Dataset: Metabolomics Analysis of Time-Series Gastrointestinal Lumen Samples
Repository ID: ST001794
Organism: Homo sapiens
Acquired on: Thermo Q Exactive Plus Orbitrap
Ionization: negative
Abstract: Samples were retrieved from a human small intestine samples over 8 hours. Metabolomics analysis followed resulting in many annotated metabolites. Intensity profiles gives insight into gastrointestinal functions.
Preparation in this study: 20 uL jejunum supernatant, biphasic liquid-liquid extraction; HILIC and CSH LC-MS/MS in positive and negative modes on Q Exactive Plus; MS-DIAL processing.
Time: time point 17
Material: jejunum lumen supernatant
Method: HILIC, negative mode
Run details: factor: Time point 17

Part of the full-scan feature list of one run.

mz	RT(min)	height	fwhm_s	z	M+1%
89.019	4.98	1.5e5	1	-	-
448.492	4.98	9.4e4	4	-	-
115.019	4.98	6.2e5	7	-	-
89.007	4.98	2.5e5	6	-	-
232.930	4.98	1.0e5	10	-	-
132.866	4.99	7.0e5	4	-	-
100.932	4.99	6.0e5	4	-	-
219.067	4.99	9.5e4	4	-	-
294.618	5.00	2.4e5	2	2	48
590.244	5.00	1.0e5	1	-	-
538.319	5.01	1.9e5	2	1	24
233.043	5.01	1.1e5	13	-	-
140.984	5.01	7.8e4	5	-	-
301.626	5.01	2.1e5	2	2	32
167.835	5.01	1.4e5	6	-	-
171.830	5.01	7.9e4	6	-	-
323.621	5.02	1.0e5	2	2	27
188.948	5.02	9.1e4	8	-	-
87.007	5.03	1.7e5	14	-	-
555.297	5.03	1.6e5	2	1	40
169.832	5.04	1.6e5	6	-	-
114.023	5.04	3.4e5	2	-	-
61.987	5.04	1.6e5	6	-	-
100.932	5.05	6.6e5	5	-	-
531.298	5.05	2.2e5	3	1	26
159.026	5.05	1.0e5	19	-	-
188.919	5.06	8.3e4	6	-	-
89.008	5.07	3.1e5	6	-	-
91.027	5.07	2.2e5	4	-	-
89.020	5.07	2.0e5	4	-	-
538.283	5.07	8.6e4	4	-	-
359.124	5.07	1.2e5	2	1	24
89.039	5.07	2.8e5	1	-	-
186.921	5.07	1.2e5	6	-	-
590.245	5.07	8.0e4	1	1	33
114.023	5.08	4.0e5	3	-	-
294.618	5.08	2.2e5	2	2	35
161.025	5.08	2.0e5	30	-	-
197.807	5.08	1.7e5	5	-	-
195.809	5.08	1.4e5	5	-	-
